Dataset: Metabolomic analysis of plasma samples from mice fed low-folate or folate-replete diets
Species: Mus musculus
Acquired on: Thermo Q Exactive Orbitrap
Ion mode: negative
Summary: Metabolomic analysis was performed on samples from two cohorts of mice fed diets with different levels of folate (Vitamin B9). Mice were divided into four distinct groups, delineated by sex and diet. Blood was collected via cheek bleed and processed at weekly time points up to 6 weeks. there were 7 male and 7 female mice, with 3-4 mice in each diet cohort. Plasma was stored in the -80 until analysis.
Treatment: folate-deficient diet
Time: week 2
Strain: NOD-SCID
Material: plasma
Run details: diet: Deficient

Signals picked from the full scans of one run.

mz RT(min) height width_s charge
413.163 14.06 4.6e4 22 -
355.057 14.08 4.5e4 22 -
293.064 14.10 1.4e5 25 -
211.061 14.10 8.6e4 25 -
385.174 14.10 5.9e4 16 -
521.329 14.12 2.4e5 12 1
347.217 14.12 1.8e5 16 1
391.181 14.12 1.7e5 20 1
565.295 14.12 9.4e4 14 1
695.444 14.12 5.6e4 10 1
485.027 14.12 4.0e4 20 -
705.452 14.12 3.7e4 11 -
235.079 14.14 2.5e5 30 1
174.102 14.14 1.3e5 19 -
531.337 14.14 8.9e4 14 1
213.085 14.14 6.9e4 28 -
187.071 14.14 6.7e4 25 -
575.303 14.14 4.4e4 13 -
156.078 14.16 3.0e5 20 1
173.097 14.16 6.0e4 22 -
455.016 14.16 3.9e4 32 -
165.089 14.16 3.8e4 17 -
138.094 14.18 3.8e5 20 -
379.207 14.18 3.1e5 18 1
384.193 14.18 1.4e5 24 -
357.225 14.18 6.0e4 14 -
401.189 14.18 5.1e4 19 -
125.900 14.18 3.8e4 12 -
205.095 14.20 1.4e5 26 -
182.110 14.20 6.9e4 19 -
229.062 14.20 5.4e4 23 -
253.077 14.24 5.2e4 30 -
143.108 14.26 3.0e5 22 -
301.051 14.28 1.2e5 35 -
245.088 14.28 4.6e4 29 -
317.025 14.34 4.2e4 34 -
125.900 14.38 4.0e4 14 -
114.936 14.50 5.1e4 6 -
887.313 14.52 5.7e4 19 2
143.108 14.58 3.1e5 10 -
122.968 14.58 9.5e4 30 -
125.900 14.58 5.7e4 12 -
187.121 14.58 5.4e4 18 -
196.929 14.60 3.5e4 100 -
221.155 14.64 4.5e4 291 -
125.900 14.77 4.9e4 10 -
78.959 14.81 5.0e4 10 -
143.108 14.85 3.0e5 13 -
116.929 14.87 2.7e5 29 -
125.900 14.87 6.5e4 27 -
194.940 14.93 1.1e5 192 -
206.047 14.93 7.2e4 199 -
380.864 14.93 3.9e4 169 -
116.929 14.95 3.5e5 5 -
143.108 14.99 2.7e5 12 -
134.961 14.99 4.3e4 168 -
234.933 15.01 3.8e4 185 -
116.929 15.07 3.8e5 7 -
358.882 15.07 7.2e4 164 -
117.929 15.07 5.0e4 82 -
78.959 15.07 4.5e4 23 -
195.906 15.13 8.7e4 147 -
143.108 15.19 2.8e5 8 -
280.904 15.21 7.5e4 185 -
298.914 15.27 1.1e5 197 -
134.920 15.27 4.7e4 11 -
114.933 15.29 1.1e5 11 -
220.937 15.33 8.1e4 197 -
125.900 15.37 4.2e4 7 -
276.932 15.39 9.5e4 270 -
143.108 15.43 2.9e5 11 -
125.900 15.49 6.3e4 6 -
192.912 15.49 3.7e4 121 -
809.261 15.51 4.7e4 18 2
80.965 15.57 2.4e5 284 -
125.900 15.59 8.9e4 30 -
335.903 15.65 4.5e4 111 -
370.870 15.67 5.9e4 75 -
467.142 15.67 4.2e4 72 -
311.902 15.67 3.5e4 113 -
78.959 15.69 4.9e4 27 -
197.959 15.69 4.7e4 239 -
143.108 15.75 3.1e5 22 -
396.867 15.75 4.4e4 29 -
260.874 15.77 2.7e5 19 -
282.856 15.77 1.2e5 18 -
158.926 15.77 9.5e4 18 -
336.899 15.79 1.6e5 139 1
484.881 15.79 6.4e4 21 1
123.902 15.81 2.1e5 33 -
254.982 15.81 1.4e5 12 -
118.942 15.81 4.1e4 18 -
210.932 15.81 3.9e4 78 -
406.904 15.83 2.5e5 104 1
340.841 15.83 5.3e4 17 -
318.859 15.85 1.7e5 16 -
90.972 15.85 9.7e4 319 -
257.925 15.85 5.7e4 179 -
272.884 15.87 1.1e5 136 -
208.935 15.91 9.2e4 113 -
286.913 15.93 5.0e4 87 -
294.889 15.93 3.6e4 107 -
139.007 16.01 2.0e5 65 -
125.900 16.03 8.1e4 7 -
293.892 16.03 5.3e4 112 -
292.892 16.05 2.6e5 141 -
310.903 16.05 1.5e5 121 -
143.108 16.07 3.0e5 18 -
123.902 16.13 2.1e5 24 -
114.936 16.15 4.5e4 23 -
78.959 16.17 4.0e4 31 -
398.825 16.19 3.8e4 11 -
140.966 16.29 5.3e4 196 -
143.108 16.39 3.2e5 8 -
265.149 16.39 3.9e4 157 -
392.865 16.42 6.1e4 169 -
320.897 16.44 8.1e4 192 -
125.900 16.46 7.8e4 28 -
114.936 16.48 4.3e4 11 -
143.108 16.50 3.0e5 8 -
123.902 16.52 2.1e5 16 -
328.926 16.54 1.7e5 191 -
250.948 16.54 1.1e5 186 -
314.887 16.54 1.0e5 185 1
173.958 16.56 3.2e5 181 -
155.947 16.56 1.5e5 177 -
139.007 16.58 2.0e5 82 -
125.900 16.62 7.5e4 11 -
74.994 16.64 4.6e4 242 -
114.936 16.66 5.0e4 12 -
174.963 16.68 4.5e4 154 -
143.108 16.70 2.7e5 10 -
156.944 16.72 1.3e5 186 -
234.922 16.76 8.1e4 141 -
174.955 16.78 2.1e5 171 -
233.925 16.78 1.2e5 157 -
125.900 16.86 9.4e4 14 -
114.936 16.88 4.6e4 11 -
154.960 16.90 8.3e4 183 -
414.847 16.90 5.2e4 153 -
170.997 16.92 1.9e5 156 -
143.108 16.94 3.1e5 19 -
156.956 16.94 7.1e4 185 -
114.936 17.02 4.2e4 6 -
143.108 17.06 3.0e5 7 -
114.936 17.18 5.2e4 25 -
143.108 17.20 2.8e5 18 -
125.900 17.24 9.1e4 18 -
222.916 17.28 8.4e4 181 -
254.920 17.28 8.1e4 162 -
125.900 17.34 7.2e4 8 -
360.889 17.36 3.7e4 92 -
194.953 17.38 4.0e4 80 -
204.914 17.42 1.5e5 103 -
336.869 17.42 4.6e4 107 -
123.902 17.44 2.0e5 23 -
172.971 17.44 6.6e4 173 -
436.829 17.44 3.9e4 89 -
178.935 17.46 4.2e4 107 -
180.959 17.50 1.0e5 190 -
354.880 17.50 5.1e4 89 -
244.906 17.52 1.4e5 63 -
246.930 17.52 9.1e4 80 1
116.960 17.52 4.2e4 318 -
312.012 17.54 7.3e4 91 -
376.862 17.54 5.6e4 51 -
262.909 17.56 5.5e4 86 -
310.878 17.58 1.1e5 29 -
350.871 17.58 8.5e4 14 -
377.984 17.58 5.0e4 43 -
417.977 17.58 3.9e4 25 -
312.902 17.58 3.9e4 28 -
328.880 17.58 3.8e4 40 -
114.936 17.60 4.8e4 13 -
483.948 17.60 3.6e4 12 -
169.099 17.62 1.2e5 242 -
416.843 17.62 7.5e4 8 -
434.857 17.62 6.1e4 10 -
540.821 17.62 5.6e4 8 -
456.836 17.62 5.5e4 7 -
331.895 17.62 4.5e4 8 -
522.807 17.62 3.7e4 11 -
394.852 17.62 3.6e4 10 -
351.891 17.64 5.7e4 8 -
417.863 17.64 5.3e4 7 -
408.856 17.64 5.1e4 8 -
646.788 17.64 4.7e4 6 -
840.707 17.64 4.5e4 5 -
640.783 17.64 4.3e4 7 -
336.890 17.64 4.0e4 6 -
356.886 17.64 3.8e4 7 -
375.870 17.64 3.7e4 10 -
799.732 17.66 6.3e4 5 1
746.750 17.66 5.5e4 6 -
852.718 17.66 4.5e4 6 -
127.898 17.66 4.4e4 141 -
355.874 17.66 3.9e4 6 -
515.832 17.66 3.6e4 6 -
123.902 17.68 3.0e5 12 -
80.012 17.68 1.5e5 5 -
125.900 17.68 1.0e5 19 -
107.934 17.70 6.1e4 146 -
878.215 17.70 5.5e4 7 -
788.742 17.70 5.0e4 5 -
790.076 17.70 4.4e4 6 -
966.017 17.72 7.5e4 6 -
196.867 17.72 3.7e4 140 -
895.374 17.74 1.4e5 16 -
754.422 17.74 8.1e4 7 -
789.743 17.74 7.7e4 7 -
873.716 17.74 6.5e4 5 -
115.077 17.76 2.9e5 56 1
873.384 17.76 2.0e5 10 -
122.963 17.76 1.4e5 6 -
105.936 17.76 1.4e5 163 -
845.730 17.76 8.8e4 5 -
200.958 17.76 7.4e4 8 -
162.953 17.78 3.9e5 7 -
767.752 17.78 7.7e4 10 -
186.973 17.78 5.8e4 6 -
190.956 17.82 3.7e5 20 -
96.978 17.82 1.4e5 214 -
860.388 17.82 6.7e4 10 -
100.041 17.82 5.4e4 9 -
256.927 17.84 3.2e5 17 -
171.961 17.84 2.8e5 21 -
739.262 17.84 2.6e5 13 -
983.678 17.84 2.3e5 12 -
356.905 17.84 1.5e5 18 -
229.026 17.84 1.3e5 7 -
588.838 17.84 1.0e5 12 -
79.865 17.84 9.1e4 10 -
162.937 17.84 9.0e4 22 -
296.920 17.86 3.2e5 13 -
162.950 17.86 2.1e5 10 -
303.910 17.86 2.0e5 12 -
103.413 17.86 1.2e5 7 -
124.002 17.86 1.1e5 21 -
898.211 17.86 1.1e5 13 2
378.887 17.86 1.1e5 14 -
183.984 17.86 9.4e4 16 -
286.891 17.86 9.3e4 14 -
143.108 17.88 3.9e5 52 -
826.735 17.88 3.5e5 12 -
754.088 17.88 3.2e5 23 -
719.267 17.88 3.1e5 18 2
334.876 17.88 2.9e5 17 -
389.878 17.88 2.4e5 13 -
182.989 17.88 2.4e5 16 -
732.095 17.88 1.9e5 15 -
164.978 17.88 1.8e5 20 -
522.864 17.88 1.7e5 12 -
156.955 17.88 1.6e5 15 -
228.840 17.88 1.5e5 16 -
99.006 17.88 1.1e5 16 -
122.932 17.88 1.1e5 18 -
760.758 17.88 1.0e5 10 -
100.219 17.88 9.4e4 16 -
334.736 17.88 8.8e4 8 -
824.764 17.88 7.7e4 15 -
416.900 17.89 4.4e5 16 -
480.854 17.89 4.3e5 13 -
277.925 17.89 3.9e5 18 -
970.689 17.89 3.7e5 16 -
560.318 17.89 3.5e5 12 2
845.230 17.89 2.2e5 15 2
686.281 17.89 1.8e5 15 2
100.002 17.89 1.5e5 6 -
402.885 17.89 1.4e5 16 -
185.977 17.89 1.1e5 10 -
91.639 17.89 1.1e5 18 -
696.776 17.89 1.1e5 15 -
180.971 17.89 1.0e5 14 -
468.856 17.89 1.0e5 21 -
83.726 17.89 8.4e4 16 -
482.872 17.91 3.4e5 16 -
789.409 17.91 3.3e5 19 -
838.063 17.91 3.1e5 18 -
613.302 17.91 3.0e5 12 -
792.246 17.91 2.1e5 16 -
825.231 17.91 2.0e5 10 -
266.930 17.91 1.3e5 30 -
420.865 17.91 1.3e5 14 -
246.899 17.91 1.2e5 13 -
184.963 17.91 1.1e5 10 -
73.978 17.91 8.6e4 13 -
802.742 17.93 4.3e5 13 -
134.973 17.93 3.4e5 22 -
91.640 17.93 3.0e5 14 -
772.250 17.93 2.2e5 13 2
633.298 17.93 2.0e5 18 -
950.693 17.93 1.8e5 18 -
454.353 17.93 1.7e5 10 -
878.214 17.93 1.3e5 14 -
315.403 17.93 1.2e5 9 -
241.922 17.93 7.1e4 9 -
70.313 17.93 6.6e4 17 -
85.752 17.93 6.6e4 8 -
666.283 17.95 2.2e5 16 2
362.892 17.95 2.1e5 17 -
163.015 17.95 1.8e5 20 -
229.023 17.95 1.6e5 13 -
384.877 17.95 1.6e5 14 -
580.314 17.95 1.5e5 20 2
237.933 17.95 1.4e5 17 -
343.898 17.95 1.4e5 18 -
82.973 17.95 1.4e5 20 -
162.904 17.95 1.3e5 20 -
123.004 17.95 1.1e5 20 -
189.008 17.95 9.8e4 12 -
150.963 17.95 9.2e4 20 -
73.728 17.95 8.9e4 17 -
180.927 17.95 8.6e4 10 -
335.059 17.95 8.3e4 10 -
767.419 17.97 2.4e5 20 -
228.843 17.97 1.2e5 9 -
860.721 17.97 1.1e5 12 -
295.038 17.97 8.3e4 8 -
244.964 17.97 7.3e4 9 -
401.081 17.97 6.9e4 8 -
184.973 17.99 9.6e4 20 -
102.990 17.99 7.1e4 13 -
162.972 18.01 1.1e5 22 -
168.962 18.01 1.1e5 24 -
860.053 18.03 2.4e5 10 -
895.373 18.03 1.4e5 10 -
306.922 18.03 8.0e4 15 -
206.940 18.03 6.7e4 7 -
180.959 18.03 5.6e4 17 -
683.444 18.05 1.5e5 27 -
114.936 18.05 6.9e4 44 -
140.973 18.05 6.1e4 9 -
246.930 18.05 5.8e4 14 -
312.012 18.05 5.5e4 14 -
803.074 18.07 6.5e4 8 -
185.976 18.07 6.0e4 6 -
122.964 18.09 1.6e5 16 -
138.999 18.09 5.2e4 12 -
122.964 18.11 1.2e5 7 -
286.917 18.11 1.1e5 14 -
163.017 18.11 8.8e4 10 -
873.718 18.11 6.5e4 7 -
748.763 18.14 6.1e4 7 -
657.794 18.16 1.2e5 8 -
730.775 18.16 1.1e5 12 -
783.757 18.16 9.4e4 9 -
710.777 18.16 8.3e4 9 -
922.707 18.16 6.6e4 6 -
830.053 18.16 3.7e4 8 -
424.888 18.18 3.4e5 12 -
392.882 18.18 2.4e5 13 -
551.828 18.18 1.1e5 9 -
816.742 18.18 9.6e4 6 -
624.809 18.18 9.2e4 11 -
604.811 18.18 8.5e4 9 -
819.405 18.18 7.3e4 6 -
869.725 18.18 6.9e4 7 -
222.916 18.18 6.4e4 13 -
797.415 18.18 5.9e4 7 -
852.715 18.18 5.8e4 8 -
713.440 18.18 5.3e4 6 -
885.700 18.18 5.0e4 9 -
878.711 18.18 4.6e4 7 -
251.950 18.18 4.4e4 8 -
518.842 18.18 4.3e4 6 -
186.979 18.18 3.8e4 8 -
252.951 18.20 3.2e5 12 -
339.900 18.20 2.5e5 12 -
359.896 18.20 2.2e5 11 -
490.859 18.20 2.0e5 13 -
596.824 18.20 1.8e5 12 -
808.757 18.20 1.7e5 9 -
296.941 18.20 1.3e5 12 -
763.762 18.20 1.3e5 8 -
620.787 18.20 1.1e5 7 -
530.852 18.20 1.0e5 15 -
746.748 18.20 1.0e5 8 1
779.735 18.20 9.5e4 8 -
673.770 18.20 9.3e4 8 -
116.929 18.20 8.7e4 23 -
571.825 18.20 8.2e4 8 -
726.751 18.20 8.0e4 8 -
702.791 18.20 7.3e4 9 -
799.731 18.20 6.6e4 11 1
383.894 18.20 6.3e4 9 -
156.944 18.20 5.8e4 23 -
755.774 18.20 5.0e4 9 -
775.770 18.20 4.6e4 7 -
792.783 18.20 3.7e4 8 -
794.732 18.20 3.5e4 7 -
456.835 18.22 3.3e5 13 -
408.856 18.22 2.0e5 9 1
355.874 18.22 1.9e5 8 -
840.707 18.22 1.7e5 8 1
211.958 18.22 1.4e5 14 -
375.870 18.22 1.3e5 9 -
914.721 18.22 8.7e4 12 -
640.783 18.22 8.6e4 9 -
693.766 18.22 7.7e4 9 -
351.909 18.22 5.8e4 6 -
